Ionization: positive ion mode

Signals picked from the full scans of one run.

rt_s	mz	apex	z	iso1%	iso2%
900	174.956	4.7e1	-	-	-
900	141.922	4.5e1	-	-	-
900	474.390	4.4e1	-	-	-
900	428.403	4.2e1	-	-	-
901	410.344	8.7e1	-	-	-
901	523.475	6.9e1	-	-	-
901	335.273	6.8e1	-	-	-
901	422.357	6.3e1	-	-	-
901	618.575	6.1e1	-	-	-
901	502.419	5.5e1	-	-	-
901	420.349	4.9e1	-	-	-
901	139.924	4.9e1	-	-	-
901	790.587	4.5e1	-	-	-
901	636.634	4.5e1	-	-	-
901	555.442	4.4e1	-	-	-
901	579.543	6.0e1	-	-	-
901	746.557	5.6e1	-	-	-
901	569.459	4.3e1	-	-	-
901	716.545	3.4e1	-	-	-
902	465.409	9.4e1	-	-	-
902	419.335	8.0e1	-	-	-
902	495.458	7.1e1	-	-	-
902	459.350	5.9e1	-	-	-
902	497.476	5.0e1	-	-	-
902	426.400	4.7e1	-	-	-
902	629.562	3.6e1	-	-	-
902	532.475	9.5e1	-	-	-
902	504.443	9.2e1	-	-	-
902	487.375	7.7e1	-	-	-
902	519.450	7.2e1	-	-	-
902	622.619	5.4e1	-	-	-
902	380.319	5.4e1	-	-	-
902	354.299	5.4e1	-	-	-
902	512.509	4.6e1	-	-	-
902	429.318	4.2e1	-	-	-
903	572.457	1.1e2	-	-	-
903	564.534	8.6e1	1	51	-
903	547.485	6.7e1	-	-	-
903	615.499	6.6e1	-	-	-
903	517.434	5.5e1	-	-	-
903	525.494	5.4e1	-	-	-
903	760.573	3.4e1	-	-	-
903	471.352	3.4e1	-	-	-
903	468.438	1.3e2	-	-	-
903	540.439	7.0e1	-	-	-
903	449.373	5.8e1	-	-	-
903	634.617	5.5e1	-	-	-
903	408.355	4.7e1	-	-	-
903	539.519	4.1e1	-	-	-
903	425.353	3.9e1	-	-	-
903	458.347	3.8e1	-	-	-
903	630.484	3.6e1	-	-	-
904	526.425	1.2e2	-	-	-
904	438.377	8.6e1	-	-	-
904	540.540	5.9e1	-	-	-
904	401.279	5.5e1	-	-	-
904	408.350	4.6e1	-	-	-
904	702.532	8.4e1	-	-	-
904	565.529	5.0e1	-	-	-
904	429.302	4.0e1	-	-	-
904	190.977	3.6e1	-	-	-
905	531.442	9.4e1	-	-	-
905	580.559	9.0e1	-	-	-
905	620.261	9.0e1	3	68	-
905	151.950	7.4e1	-	-	-
905	521.470	6.9e1	-	-	-
905	543.447	6.2e1	-	-	-
905	462.394	6.0e1	-	-	-
905	461.373	5.7e1	-	-	-
905	616.560	4.5e1	-	-	-
905	395.333	4.1e1	-	-	-
905	428.416	3.9e1	-	-	-
905	414.392	3.9e1	-	-	-
905	117.960	3.6e1	-	-	-
905	609.587	3.3e1	-	-	-
905	492.448	1.3e2	-	-	-
905	578.548	9.5e1	-	-	-
905	571.469	7.2e1	-	-	-
905	544.474	6.4e1	-	-	-
905	660.505	6.0e1	-	-	-
905	153.953	5.8e1	-	-	-
905	453.775	4.6e1	-	-	-
905	555.432	4.5e1	-	-	-
905	460.377	3.9e1	-	-	-
905	664.640	3.7e1	-	-	-
905	114.017	3.6e1	-	-	-
906	620.257	9.1e1	-	-	-
906	335.268	7.4e1	-	-	-
906	456.441	7.3e1	-	-	-
906	580.569	7.3e1	-	-	-
906	602.540	6.9e1	-	-	-
906	567.557	4.6e1	-	-	-
906	553.436	3.4e1	-	-	-
906	526.523	6.2e1	-	-	-
906	436.375	5.8e1	-	-	-
906	407.334	4.5e1	-	-	-
906	640.588	3.9e1	-	-	-
907	473.376	5.9e1	-	-	-
907	443.326	5.9e1	-	-	-
907	425.365	5.7e1	-	-	-
907	553.539	5.7e1	-	-	-
907	511.493	4.4e1	-	-	-
907	270.277	4.1e1	-	-	-
907	539.397	3.5e1	-	-	-
907	313.249	3.3e1	-	-	-
907	503.423	7.1e1	-	-	-
907	596.602	6.1e1	-	-	-
907	156.991	4.7e1	-	-	-
907	621.603	3.8e1	-	-	-
908	516.443	8.9e1	-	-	-
908	606.579	8.3e1	-	-	-
908	483.458	8.3e1	-	-	-
908	435.360	7.8e1	-	-	-
908	527.421	6.7e1	-	-	-
908	501.400	5.8e1	-	-	-
908	567.567	3.7e1	-	-	-
908	642.474	3.7e1	-	-	-
908	760.553	3.5e1	-	-	-
908	526.431	1.3e2	-	-	-
908	512.407	8.3e1	-	-	-
908	409.346	4.9e1	-	-	-
909	530.460	1.0e2	-	-	-
909	552.536	9.9e1	-	-	-
909	410.347	9.7e1	-	-	-
909	445.320	8.9e1	-	-	-
909	537.503	8.0e1	-	-	-
909	566.555	7.8e1	-	-	-
909	594.588	7.3e1	-	-	-
909	573.475	7.2e1	-	-	-
909	597.507	5.2e1	-	-	-
909	426.398	4.4e1	-	-	-
909	182.958	1.2e2	-	-	-
909	470.461	7.6e1	-	-	-
909	512.507	7.0e1	-	-	-
909	455.424	5.7e1	-	-	-
909	420.342	5.3e1	-	-	-
909	499.398	5.3e1	-	-	-
909	391.277	4.9e1	-	-	-
909	180.953	4.4e1	-	-	-
910	490.425	8.9e1	-	-	-
910	284.907	8.3e1	-	-	-
910	424.365	8.1e1	-	-	-
910	447.353	8.0e1	-	-	-
910	443.334	7.3e1	-	-	-
910	486.394	4.5e1	-	-	-
910	291.254	4.2e1	-	-	-
910	105.960	3.4e1	-	-	-
910	423.346	8.8e1	-	-	-
910	523.476	8.6e1	-	-	-
910	588.521	7.9e1	-	-	-
910	335.273	6.6e1	-	-	-
910	646.622	5.2e1	-	-	-
910	481.338	4.7e1	-	-	-
910	483.363	3.8e1	-	-	-
911	468.435	1.5e2	-	-	-
911	504.443	9.9e1	-	-	-
911	612.518	5.6e1	-	-	-
911	593.567	5.1e1	-	-	-
911	541.434	5.0e1	-	-	-
911	245.881	4.9e1	-	-	-
911	703.527	4.8e1	-	-	-
911	500.400	4.2e1	-	-	-
911	302.895	3.7e1	-	-	-
911	546.487	1.0e2	-	-	-
911	557.458	7.0e1	-	-	-
911	380.319	5.5e1	-	-	-
911	286.903	5.2e1	-	-	-
911	630.585	4.8e1	-	-	-
911	582.470	3.4e1	-	-	-
912	521.476	1.0e2	-	-	-
912	549.501	8.6e1	-	-	-
912	537.494	7.6e1	-	-	-
912	554.436	7.1e1	-	-	-
912	591.551	6.1e1	-	-	-
912	366.312	6.0e1	-	-	-
912	407.328	5.4e1	-	-	-
912	448.371	5.0e1	-	-	-
912	480.442	1.7e2	-	-	-
912	530.459	1.0e2	-	-	-
912	474.387	5.0e1	-	-	-
912	666.578	4.5e1	-	-	-
912	659.501	4.4e1	-	-	-
912	650.642	4.3e1	-	-	-
913	518.459	1.4e2	-	-	-
913	590.550	8.9e1	-	-	-
913	451.384	8.9e1	-	-	-
913	449.371	7.6e1	-	-	-
913	464.406	7.3e1	-	-	-
913	541.446	6.2e1	-	-	-
913	554.557	6.2e1	-	-	-
913	616.456	6.1e1	-	-	-
913	747.567	4.2e1	-	-	-
913	644.608	4.1e1	-	-	-
913	466.423	1.3e2	-	-	-
913	542.430	9.6e1	-	-	-
913	503.421	8.5e1	-	-	-
913	447.359	8.0e1	-	-	-
913	464.413	7.6e1	-	-	-
913	401.285	6.9e1	-	-	-
913	648.626	5.4e1	-	-	-
913	624.616	5.1e1	-	-	-
913	381.201	4.5e1	-	-	-
913	270.273	3.9e1	-	-	-
914	515.417	8.0e1	-	-	-
914	543.454	8.0e1	-	-	-
914	142.992	5.7e1	-	-	-
914	605.559	4.5e1	-	-	-
914	111.278	4.3e1	-	-	-
914	431.329	3.9e1	-	-	-
914	412.373	3.7e1	-	-	-
914	113.015	1.1e2	-	-	-
914	517.436	9.1e1	-	-	-
914	558.494	9.0e1	-	-	-
914	656.575	6.4e1	-	-	-
914	790.584	4.2e1	-	-	-
914	428.408	4.0e1	-	-	-
914	117.960	3.3e1	-	-	-
915	487.379	8.8e1	-	-	-
915	618.574	8.0e1	-	-	-
915	571.470	8.0e1	-	-	-
915	516.441	7.5e1	-	-	-
915	616.464	5.7e1	-	-	-
915	654.590	4.7e1	-	-	-
915	609.603	3.8e1	-	-	-
915	660.635	3.8e1	-	-	-
915	284.908	9.3e1	-	-	-
915	514.420	6.4e1	-	-	-
915	383.214	5.9e1	-	-	-
915	488.409	5.7e1	-	-	-
915	101.507	5.1e1	-	-	-
915	647.622	3.9e1	-	-	-
916	658.508	1.1e2	-	-	-
916	533.468	1.1e2	-	-	-
916	702.530	9.3e1	-	-	-
916	511.497	8.0e1	-	-	-
916	622.613	7.3e1	-	-	-
916	468.378	6.8e1	-	-	-
916	142.989	6.2e1	-	-	-
916	686.533	5.2e1	-	-	-
916	486.395	4.3e1	-	-	-
916	568.456	4.3e1	-	-	-
916	190.976	3.6e1	-	-	-
916	536.503	1.4e2	-	-	-
916	523.490	1.0e2	-	-	-
916	606.588	8.8e1	-	-	-
916	335.276	8.7e1	-	-	-
916	461.373	8.1e1	-	-	-
916	673.531	4.2e1	-	-	-
916	467.335	4.1e1	-	-	-
916	415.297	4.0e1	-	-	-
916	627.541	3.6e1	-	-	-
916	337.249	3.5e1	-	-	-
917	480.439	1.4e2	-	-	-
917	572.466	1.4e2	-	-	-
917	115.965	8.7e1	-	-	-
917	634.615	8.0e1	-	-	-
917	396.328	7.6e1	-	-	-
917	511.395	6.3e1	-	-	-
917	442.428	5.5e1	-	-	-
917	676.646	4.7e1	-	-	-
917	371.277	4.5e1	-	-	-
917	674.639	3.9e1	-	-	-
917	527.534	3.6e1	-	-	-
917	368.295	3.4e1	-	-	-
917	141.983	1.5e2	-	-	-
917	524.509	1.3e2	-	-	-
917	140.994	1.3e2	-	-	-
917	549.495	1.3e2	-	-	-
917	531.454	9.5e1	-	-	-
917	592.568	9.4e1	-	-	-
917	481.444	9.4e1	-	-	-
917	447.352	8.2e1	-	-	-
917	449.368	8.1e1	-	-	-
917	559.484	7.8e1	-	-	-
917	527.422	7.4e1	-	-	-
917	502.425	7.0e1	-	-	-
917	459.355	7.0e1	-	-	-
917	439.387	6.8e1	-	-	-
917	145.954	6.8e1	-	-	-
917	616.576	6.7e1	-	-	-
917	245.877	6.4e1	-	-	-
917	146.982	4.5e1	-	-	-
917	761.580	3.4e1	-	-	-
918	590.546	1.1e2	-	-	-
918	423.344	1.0e2	-	-	-
918	584.476	9.3e1	-	-	-
918	455.408	6.5e1	-	-	-
918	698.617	3.7e1	-	-	-
918	717.555	3.6e1	-	-	-
918	457.450	3.6e1	-	-	-
918	622.605	8.3e1	-	-	-
918	593.572	6.7e1	-	-	-
918	397.334	5.8e1	-	-	-
918	660.626	5.3e1	-	-	-
918	582.485	4.6e1	-	-	-
918	703.517	4.1e1	-	-	-
918	352.285	3.7e1	-	-	-
918	569.577	3.5e1	-	-	-
919	492.443	1.4e2	-	-	-
919	547.482	1.2e2	-	-	-
919	505.442	9.7e1	-	-	-
919	634.605	7.7e1	-	-	-
919	499.396	6.6e1	-	-	-
919	145.957	6.0e1	-	-	-
919	630.569	5.9e1	-	-	-
919	583.465	5.0e1	-	-	-
919	442.435	4.7e1	-	-	-
919	635.599	4.5e1	-	-	-
919	395.333	4.2e1	-	-	-
919	653.535	3.4e1	-	-	-
919	112.517	1.2e2	-	-	-
919	410.345	9.9e1	-	-	-
919	574.522	8.8e1	-	-	-
919	424.354	8.6e1	-	-	-
919	526.526	8.2e1	-	-	-
919	513.405	7.9e1	-	-	-
919	636.631	6.9e1	-	-	-
919	501.406	6.3e1	-	-	-
919	444.350	4.4e1	-	-	-
919	596.491	4.2e1	-	-	-
919	499.501	3.9e1	-	-	-
919	352.292	3.6e1	-	-	-
920	576.538	1.2e2	-	-	-
920	476.409	9.3e1	-	-	-
920	618.586	8.9e1	-	-	-
920	561.506	8.6e1	-	-	-
920	525.507	8.1e1	-	-	-
920	439.381	7.8e1	-	-	-
920	515.422	7.1e1	-	-	-
920	394.343	4.5e1	-	-	-
920	527.522	3.5e1	-	-	-
920	570.459	1.5e2	-	-	-
920	614.485	1.5e2	-	-	-
920	593.272	1.0e2	-	-	-
920	608.601	9.6e1	-	-	-
920	490.423	9.6e1	-	-	-
920	483.457	9.5e1	-	-	-
920	497.480	9.1e1	-	-	-
920	554.547	8.9e1	-	-	-
920	453.780	6.3e1	-	-	-
920	581.580	4.5e1	-	-	-
920	671.568	4.5e1	-	-	-
920	156.989	4.1e1	-	-	-
921	454.393	1.6e2	-	-	-
921	566.547	1.2e2	-	-	-
921	574.510	1.1e2	-	-	-
921	557.465	8.0e1	-	-	-
921	746.547	7.2e1	-	-	-
921	541.444	6.3e1	-	-	-
921	434.356	5.2e1	-	-	-
921	153.950	4.8e1	-	-	-
921	700.528	4.4e1	-	-	-
921	415.300	4.4e1	-	-	-
921	468.438	1.4e2	-	-	-
921	466.415	1.4e2	-	-	-
921	521.471	1.3e2	-	-	-
921	578.555	1.1e2	-	-	-
921	371.097	9.7e1	-	-	-
921	464.408	9.0e1	-	-	-
921	555.445	7.5e1	-	-	-
921	646.602	6.8e1	1	59	-
921	597.492	6.2e1	-	-	-
921	363.279	5.9e1	-	-	-
921	448.374	5.8e1	-	-	-
922	526.429	1.3e2	-	-	-
922	481.439	1.0e2	-	-	-
922	419.331	9.5e1	-	-	-
922	602.552	9.2e1	-	-	-
922	632.596	8.2e1	-	-	-
922	494.807	6.5e1	-	-	-
922	616.464	6.2e1	-	-	-
922	457.341	6.1e1	-	-	-
922	664.661	5.0e1	-	-	-
922	372.095	4.5e1	-	-	-
922	747.570	4.5e1	-	-	-
922	243.882	1.4e2	-	-	-
922	530.459	1.1e2	-	-	-
922	620.601	9.6e1	-	-	-
922	467.424	8.9e1	-	-	-
922	488.400	7.4e1	-	-	-
922	554.162	5.3e1	-	-	-
922	391.285	5.3e1	-	-	-
922	361.248	4.8e1	-	-	-
922	682.598	4.3e1	-	-	-
922	338.334	3.3e1	-	-	-
923	564.534	1.3e2	-	-	-
923	566.544	1.2e2	-	-	-
923	489.393	1.1e2	-	-	-
923	540.540	9.5e1	-	-	-
923	512.406	9.2e1	-	-	-
923	145.956	6.3e1	-	-	-
923	427.378	5.6e1	-	-	-
923	101.009	4.9e1	-	-	-
923	568.197	4.2e1	-	-	-
923	791.595	4.0e1	-	-	-
923	385.271	3.5e1	-	-	-
923	413.367	3.4e1	-	-	-
923	452.400	1.1e2	-	-	-
923	512.512	9.3e1	-	-	-
923	223.986	8.5e1	-	-	-
